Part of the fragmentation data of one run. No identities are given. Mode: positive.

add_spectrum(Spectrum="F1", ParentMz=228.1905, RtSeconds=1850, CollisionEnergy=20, msms=[(185.0819, 49), (109.1000, 32), (95.0853, 100), (89.0384, 62), (83.0856, 31), (67.0538, 44)])

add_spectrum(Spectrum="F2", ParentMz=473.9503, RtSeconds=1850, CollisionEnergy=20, msms=[(464.9579, 100)])

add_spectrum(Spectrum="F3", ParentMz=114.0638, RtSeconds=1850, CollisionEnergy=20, msms=[(114.0670, 100)])

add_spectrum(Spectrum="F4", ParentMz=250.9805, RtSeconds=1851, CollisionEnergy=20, msms=[(241.9868, 86), (223.9766, 100), (196.9649, 41)])

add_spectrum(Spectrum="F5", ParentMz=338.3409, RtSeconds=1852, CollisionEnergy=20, msms=[(338.3419, 100)])

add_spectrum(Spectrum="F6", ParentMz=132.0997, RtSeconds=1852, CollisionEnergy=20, msms=[(86.0960, 100)])

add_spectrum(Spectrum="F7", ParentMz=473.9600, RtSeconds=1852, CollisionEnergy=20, msms=[(473.9555, 100), (464.9572, 93)])

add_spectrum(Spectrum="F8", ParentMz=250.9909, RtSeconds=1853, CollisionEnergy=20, msms=[(250.9882, 50), (241.9868, 84), (223.9759, 100), (196.9646, 53)])

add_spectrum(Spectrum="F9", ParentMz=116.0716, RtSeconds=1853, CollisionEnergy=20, msms=[(72.0807, 100)])

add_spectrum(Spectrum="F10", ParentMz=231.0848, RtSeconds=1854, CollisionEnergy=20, msms=[(185.0822, 100), (89.0389, 61)])

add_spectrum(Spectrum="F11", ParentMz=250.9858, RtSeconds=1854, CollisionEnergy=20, msms=[(250.9864, 72), (241.9872, 87), (223.9754, 100), (196.9659, 76)])

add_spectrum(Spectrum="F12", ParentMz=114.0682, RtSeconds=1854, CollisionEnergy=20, msms=[(114.0667, 100)])

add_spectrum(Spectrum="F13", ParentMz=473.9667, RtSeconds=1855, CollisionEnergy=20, msms=[(473.9617, 100), (464.9579, 66)])

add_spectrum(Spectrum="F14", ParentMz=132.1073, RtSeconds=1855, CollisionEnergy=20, msms=[(86.0959, 100)])

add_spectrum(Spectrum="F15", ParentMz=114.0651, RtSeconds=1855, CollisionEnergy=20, msms=[(114.0678, 100), (70.0657, 68)])

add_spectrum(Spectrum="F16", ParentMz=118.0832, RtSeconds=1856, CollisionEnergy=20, msms=[(72.0807, 100)])

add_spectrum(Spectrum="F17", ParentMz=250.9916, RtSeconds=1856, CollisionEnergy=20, msms=[(250.9880, 53), (241.9862, 100), (223.9757, 82), (196.9668, 80)])

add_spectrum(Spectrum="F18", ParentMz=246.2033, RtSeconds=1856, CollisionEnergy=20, msms=[(246.2055, 100)])

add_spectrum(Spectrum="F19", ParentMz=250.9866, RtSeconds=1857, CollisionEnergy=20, msms=[(250.9872, 53), (241.9871, 91), (223.9760, 100), (196.9649, 84)])

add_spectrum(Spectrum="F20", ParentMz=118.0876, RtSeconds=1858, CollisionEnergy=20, msms=[(72.0806, 100)])

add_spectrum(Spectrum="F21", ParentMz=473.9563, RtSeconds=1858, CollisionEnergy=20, msms=[(473.9507, 99), (464.9563, 100)])

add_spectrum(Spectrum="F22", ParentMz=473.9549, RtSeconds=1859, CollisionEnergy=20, msms=[(473.9570, 100), (464.9556, 96)])

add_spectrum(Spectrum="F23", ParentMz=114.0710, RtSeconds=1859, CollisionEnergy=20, msms=[(70.0648, 100)])

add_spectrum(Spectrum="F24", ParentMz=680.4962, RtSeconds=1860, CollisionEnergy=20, msms=[(664.4578, 50), (663.4512, 100), (607.3948, 19)])

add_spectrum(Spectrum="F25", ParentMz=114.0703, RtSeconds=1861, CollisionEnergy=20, msms=[(114.0669, 100), (70.0648, 77)])

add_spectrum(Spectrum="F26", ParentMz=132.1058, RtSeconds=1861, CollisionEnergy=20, msms=[(86.0965, 100)])

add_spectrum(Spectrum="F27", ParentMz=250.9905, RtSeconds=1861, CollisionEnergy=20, msms=[(241.9870, 84), (223.9763, 100), (196.9660, 70)])

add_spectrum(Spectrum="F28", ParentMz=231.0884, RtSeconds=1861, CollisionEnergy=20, msms=[(231.0897, 50), (185.0836, 85), (89.0381, 100)])

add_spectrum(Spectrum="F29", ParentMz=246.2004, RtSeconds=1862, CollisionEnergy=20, msms=[(246.2085, 100)])

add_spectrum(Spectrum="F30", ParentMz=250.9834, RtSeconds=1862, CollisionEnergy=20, msms=[(250.9869, 52), (241.9875, 82), (223.9766, 100), (196.9647, 77)])

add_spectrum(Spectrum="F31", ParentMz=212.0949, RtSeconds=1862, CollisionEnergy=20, msms=[(212.0951, 100)])

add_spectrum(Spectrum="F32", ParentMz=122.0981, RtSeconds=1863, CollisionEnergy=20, msms=[(122.0971, 100)])

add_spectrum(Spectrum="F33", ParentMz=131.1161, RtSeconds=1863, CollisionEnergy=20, msms=[(89.0707, 25), (86.0962, 100)])

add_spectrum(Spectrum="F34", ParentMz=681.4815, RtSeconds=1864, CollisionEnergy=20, msms=[(664.4585, 52), (663.4540, 100), (607.3909, 24)])

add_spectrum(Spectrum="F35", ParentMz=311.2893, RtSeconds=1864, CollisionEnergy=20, msms=[(149.0244, 48), (91.0547, 100)])

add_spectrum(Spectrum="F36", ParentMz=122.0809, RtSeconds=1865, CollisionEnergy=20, msms=[(122.0955, 100)])

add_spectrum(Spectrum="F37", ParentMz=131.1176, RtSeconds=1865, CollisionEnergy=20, msms=[(86.0962, 100)])

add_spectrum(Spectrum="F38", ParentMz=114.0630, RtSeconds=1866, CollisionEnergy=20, msms=[(70.0643, 100)])

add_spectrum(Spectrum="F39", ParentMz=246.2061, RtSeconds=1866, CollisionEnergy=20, msms=[(246.2054, 100)])

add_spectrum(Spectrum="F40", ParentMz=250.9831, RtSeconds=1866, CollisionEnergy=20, msms=[(250.9867, 57), (241.9877, 100), (223.9762, 97), (196.9655, 60)])

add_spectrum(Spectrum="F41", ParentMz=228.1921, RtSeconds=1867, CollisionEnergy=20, msms=[(185.0822, 100), (109.1013, 43), (95.0845, 78), (89.0379, 51), (83.0861, 43), (81.0698, 58), (67.0544, 49)])

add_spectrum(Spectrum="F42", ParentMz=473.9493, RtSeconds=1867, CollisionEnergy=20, msms=[(473.9554, 100), (464.9522, 55)])

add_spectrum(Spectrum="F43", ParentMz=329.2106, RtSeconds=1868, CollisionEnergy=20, msms=[(149.0244, 43), (91.0544, 100)])

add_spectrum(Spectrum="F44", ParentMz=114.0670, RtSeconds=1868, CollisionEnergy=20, msms=[(114.0670, 100), (70.0653, 60)])

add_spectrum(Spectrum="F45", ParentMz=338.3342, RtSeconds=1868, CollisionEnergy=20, msms=[(90.0558, 100)])

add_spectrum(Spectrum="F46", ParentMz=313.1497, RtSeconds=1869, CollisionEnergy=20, msms=[(311.1986, 40), (149.0252, 41), (91.0541, 100), (81.0694, 38)])

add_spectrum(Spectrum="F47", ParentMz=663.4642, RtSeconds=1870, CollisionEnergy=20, msms=[(663.4511, 100)])

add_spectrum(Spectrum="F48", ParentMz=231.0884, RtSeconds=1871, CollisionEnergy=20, msms=[(185.0824, 100), (89.0377, 66)])

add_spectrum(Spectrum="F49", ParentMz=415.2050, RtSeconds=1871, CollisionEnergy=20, msms=[(119.0852, 100)])

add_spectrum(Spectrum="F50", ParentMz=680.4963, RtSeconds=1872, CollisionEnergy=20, msms=[(665.4562, 14), (664.4542, 72), (663.4510, 100), (607.3879, 18)])

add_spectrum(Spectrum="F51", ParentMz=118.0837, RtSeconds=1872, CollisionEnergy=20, msms=[(72.0808, 100)])

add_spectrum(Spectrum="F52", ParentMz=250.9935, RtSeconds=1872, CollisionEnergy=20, msms=[(241.9870, 72), (223.9758, 100), (196.9655, 55)])

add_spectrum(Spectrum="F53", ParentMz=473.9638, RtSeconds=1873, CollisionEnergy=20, msms=[(473.9596, 100), (464.9568, 81)])

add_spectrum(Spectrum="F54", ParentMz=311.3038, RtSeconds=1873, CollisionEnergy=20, msms=[(149.0243, 27), (91.0538, 100)])

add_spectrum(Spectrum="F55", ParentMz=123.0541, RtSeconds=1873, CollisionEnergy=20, msms=[(122.0965, 100)])

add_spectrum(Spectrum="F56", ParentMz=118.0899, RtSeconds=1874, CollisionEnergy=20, msms=[(72.0806, 100)])

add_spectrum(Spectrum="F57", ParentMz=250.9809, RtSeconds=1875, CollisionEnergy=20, msms=[(241.9862, 80), (223.9758, 100), (196.9657, 79)])

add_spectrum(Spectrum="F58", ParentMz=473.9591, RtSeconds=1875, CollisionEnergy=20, msms=[(473.9593, 100), (464.9543, 92)])

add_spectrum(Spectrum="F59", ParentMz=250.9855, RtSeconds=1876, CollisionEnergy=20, msms=[(250.9864, 50), (241.9868, 95), (223.9764, 100), (196.9658, 61)])

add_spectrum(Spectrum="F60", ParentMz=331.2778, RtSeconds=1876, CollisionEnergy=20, msms=[(149.0243, 30), (91.0541, 100)])

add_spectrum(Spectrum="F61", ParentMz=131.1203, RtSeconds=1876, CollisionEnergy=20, msms=[(86.0968, 100)])

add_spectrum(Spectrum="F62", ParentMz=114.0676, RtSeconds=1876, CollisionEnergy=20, msms=[(114.0663, 100), (70.0648, 69)])

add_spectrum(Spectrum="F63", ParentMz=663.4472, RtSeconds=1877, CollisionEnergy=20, msms=[(663.4526, 100)])

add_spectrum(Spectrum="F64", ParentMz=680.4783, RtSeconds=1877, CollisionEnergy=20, msms=[(665.4593, 18), (664.4566, 51), (663.4516, 100), (607.3917, 18)])

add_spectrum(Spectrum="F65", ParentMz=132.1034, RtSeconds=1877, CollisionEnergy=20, msms=[(86.0962, 100)])

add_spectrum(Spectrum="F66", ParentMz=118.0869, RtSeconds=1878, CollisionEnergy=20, msms=[(72.0806, 100), (70.0650, 25)])

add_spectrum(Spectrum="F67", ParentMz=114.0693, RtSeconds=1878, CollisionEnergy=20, msms=[(114.0661, 100), (70.0650, 98)])

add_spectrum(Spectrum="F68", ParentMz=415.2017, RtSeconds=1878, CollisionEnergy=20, msms=[(119.0864, 100)])

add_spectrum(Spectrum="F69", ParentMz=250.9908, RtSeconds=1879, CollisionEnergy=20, msms=[(241.9879, 94), (223.9765, 100), (196.9662, 77)])

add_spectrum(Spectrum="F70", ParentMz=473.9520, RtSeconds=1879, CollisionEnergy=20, msms=[(473.9537, 97), (464.9573, 100)])

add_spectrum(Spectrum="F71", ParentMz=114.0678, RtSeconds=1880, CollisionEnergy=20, msms=[(114.0670, 100), (70.0645, 87)])

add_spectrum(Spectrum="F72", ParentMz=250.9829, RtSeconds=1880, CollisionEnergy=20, msms=[(241.9858, 76), (223.9762, 100), (196.9659, 59)])

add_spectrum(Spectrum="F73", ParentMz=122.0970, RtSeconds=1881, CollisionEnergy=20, msms=[(122.0970, 100)])

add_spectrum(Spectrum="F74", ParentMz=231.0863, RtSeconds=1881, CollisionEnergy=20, msms=[(231.0880, 49), (185.0826, 100), (89.0386, 100)])

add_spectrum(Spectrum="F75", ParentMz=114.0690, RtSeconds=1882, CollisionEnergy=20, msms=[(114.0669, 100), (70.0649, 62)])

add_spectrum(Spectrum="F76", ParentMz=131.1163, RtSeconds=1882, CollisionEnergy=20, msms=[(86.0963, 100)])

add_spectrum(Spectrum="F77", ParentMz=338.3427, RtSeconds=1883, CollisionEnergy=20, msms=[(338.3432, 100), (90.0548, 88)])

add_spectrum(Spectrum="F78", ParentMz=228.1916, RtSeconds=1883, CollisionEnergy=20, msms=[(185.0831, 100), (109.1016, 59), (95.0848, 97), (89.0385, 92), (81.0697, 68), (67.0548, 44)])

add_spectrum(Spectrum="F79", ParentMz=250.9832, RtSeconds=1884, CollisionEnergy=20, msms=[(250.9853, 47), (241.9870, 89), (223.9758, 100), (196.9642, 55)])

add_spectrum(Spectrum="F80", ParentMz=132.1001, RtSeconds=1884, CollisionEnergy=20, msms=[(86.0963, 100)])

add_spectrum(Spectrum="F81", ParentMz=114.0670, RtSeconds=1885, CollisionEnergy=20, msms=[(114.0668, 100), (70.0648, 91)])

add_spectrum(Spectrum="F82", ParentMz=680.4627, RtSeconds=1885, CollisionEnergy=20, msms=[(665.4667, 13), (664.4557, 52), (663.4540, 100), (608.3930, 13), (607.3901, 20)])

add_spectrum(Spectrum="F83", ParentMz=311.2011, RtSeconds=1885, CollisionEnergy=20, msms=[(311.2001, 35), (149.0236, 52), (91.0536, 100)])

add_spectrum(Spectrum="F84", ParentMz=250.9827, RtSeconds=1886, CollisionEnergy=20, msms=[(241.9866, 100), (223.9764, 87), (196.9655, 55)])

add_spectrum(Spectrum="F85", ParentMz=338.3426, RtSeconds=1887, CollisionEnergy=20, msms=[(338.3418, 100), (90.0551, 95)])

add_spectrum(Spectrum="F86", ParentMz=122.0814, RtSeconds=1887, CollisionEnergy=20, msms=[(122.0969, 100)])

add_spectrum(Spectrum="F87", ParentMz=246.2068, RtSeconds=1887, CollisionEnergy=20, msms=[(246.2072, 100)])

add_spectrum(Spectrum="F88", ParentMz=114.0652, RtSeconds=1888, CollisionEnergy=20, msms=[(114.0670, 100), (70.0651, 65)])

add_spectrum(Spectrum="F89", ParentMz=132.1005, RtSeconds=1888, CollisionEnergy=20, msms=[(86.0958, 100)])

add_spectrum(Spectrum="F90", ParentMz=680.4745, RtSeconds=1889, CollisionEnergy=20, msms=[(664.4589, 53), (663.4545, 100), (607.3937, 20)])

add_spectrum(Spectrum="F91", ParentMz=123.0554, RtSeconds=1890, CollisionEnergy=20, msms=[(122.0972, 100)])

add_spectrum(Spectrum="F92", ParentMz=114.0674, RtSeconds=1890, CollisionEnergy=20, msms=[(70.0652, 100)])

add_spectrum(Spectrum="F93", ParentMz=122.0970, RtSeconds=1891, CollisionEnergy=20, msms=[(122.0964, 100)])

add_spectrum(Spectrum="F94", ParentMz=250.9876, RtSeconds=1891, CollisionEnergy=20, msms=[(250.9875, 39), (241.9868, 53), (223.9766, 100), (196.9649, 39)])

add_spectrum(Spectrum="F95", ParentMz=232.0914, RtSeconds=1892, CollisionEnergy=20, msms=[(185.0819, 100), (145.0625, 44), (89.0380, 95)])

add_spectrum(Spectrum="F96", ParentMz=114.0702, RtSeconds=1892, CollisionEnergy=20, msms=[(114.0665, 100), (70.0652, 81)])

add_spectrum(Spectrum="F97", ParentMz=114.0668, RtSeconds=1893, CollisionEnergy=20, msms=[(114.0664, 100), (70.0648, 61)])

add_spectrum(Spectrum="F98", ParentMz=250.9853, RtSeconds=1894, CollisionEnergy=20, msms=[(250.9875, 73), (241.9871, 100), (223.9760, 99), (196.9651, 82)])

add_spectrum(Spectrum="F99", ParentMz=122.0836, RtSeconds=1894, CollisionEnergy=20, msms=[(122.0971, 100)])

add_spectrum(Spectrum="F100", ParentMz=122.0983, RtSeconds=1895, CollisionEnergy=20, msms=[(122.0971, 100)])

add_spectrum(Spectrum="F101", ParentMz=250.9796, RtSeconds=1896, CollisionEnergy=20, msms=[(241.9873, 99), (223.9765, 100), (196.9666, 58)])

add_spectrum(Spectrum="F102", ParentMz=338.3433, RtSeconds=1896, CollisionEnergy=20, msms=[(338.3401, 100), (90.0552, 96)])

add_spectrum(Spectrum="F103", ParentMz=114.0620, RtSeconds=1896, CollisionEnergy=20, msms=[(70.0653, 100)])

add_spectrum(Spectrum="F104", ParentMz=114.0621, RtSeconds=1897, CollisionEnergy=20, msms=[(114.0659, 83), (70.0645, 100)])

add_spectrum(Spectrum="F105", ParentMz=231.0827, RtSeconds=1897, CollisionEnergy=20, msms=[(185.0828, 90), (89.0387, 100)])

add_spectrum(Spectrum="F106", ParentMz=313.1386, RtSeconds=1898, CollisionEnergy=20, msms=[(311.2003, 28), (149.0225, 30), (91.0541, 100)])

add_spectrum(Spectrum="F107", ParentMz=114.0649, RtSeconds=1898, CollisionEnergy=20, msms=[(114.0674, 100), (70.0651, 80)])

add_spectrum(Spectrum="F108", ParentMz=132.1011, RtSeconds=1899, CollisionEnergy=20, msms=[(86.0963, 100)])

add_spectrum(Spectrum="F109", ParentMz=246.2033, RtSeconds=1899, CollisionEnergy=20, msms=[(246.2055, 100)])

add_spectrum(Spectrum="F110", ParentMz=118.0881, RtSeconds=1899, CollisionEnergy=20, msms=[(72.0803, 100)])

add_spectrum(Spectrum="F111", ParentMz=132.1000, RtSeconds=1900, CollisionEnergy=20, msms=[(86.0966, 100)])

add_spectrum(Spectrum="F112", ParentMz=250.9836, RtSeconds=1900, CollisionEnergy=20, msms=[(241.9871, 100), (223.9771, 83), (196.9657, 67)])

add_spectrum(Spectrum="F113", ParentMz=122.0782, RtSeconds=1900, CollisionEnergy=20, msms=[(122.0980, 100)])

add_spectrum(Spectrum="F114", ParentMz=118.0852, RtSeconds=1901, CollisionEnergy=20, msms=[(72.0805, 100)])

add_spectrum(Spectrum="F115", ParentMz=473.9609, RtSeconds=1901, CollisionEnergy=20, msms=[(473.9571, 100), (464.9589, 63)])

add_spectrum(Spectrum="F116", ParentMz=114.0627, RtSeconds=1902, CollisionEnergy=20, msms=[(70.0653, 100)])

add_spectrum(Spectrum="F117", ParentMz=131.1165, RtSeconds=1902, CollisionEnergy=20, msms=[(131.1174, 25), (86.0964, 100)])

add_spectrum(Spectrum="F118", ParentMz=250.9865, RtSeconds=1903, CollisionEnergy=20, msms=[(250.9874, 48), (241.9878, 79), (223.9761, 100), (196.9652, 38)])

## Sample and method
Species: Homo sapiens
Mass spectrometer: Bruker Impact II QqTOF
Preparation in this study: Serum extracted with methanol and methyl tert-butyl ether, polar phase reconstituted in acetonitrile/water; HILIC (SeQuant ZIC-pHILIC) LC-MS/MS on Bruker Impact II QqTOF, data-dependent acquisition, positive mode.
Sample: method: HILIC; SeQuant ZIC-pHILIC Column; Bruker Impact II QqTOF; clinical group: decompensated NAFLD-related cirrhosis; material: serum; chromatography: HILIC; SeQuant ZIC-pHILIC Column
Dataset: Cirrhosis-related metabolomics study
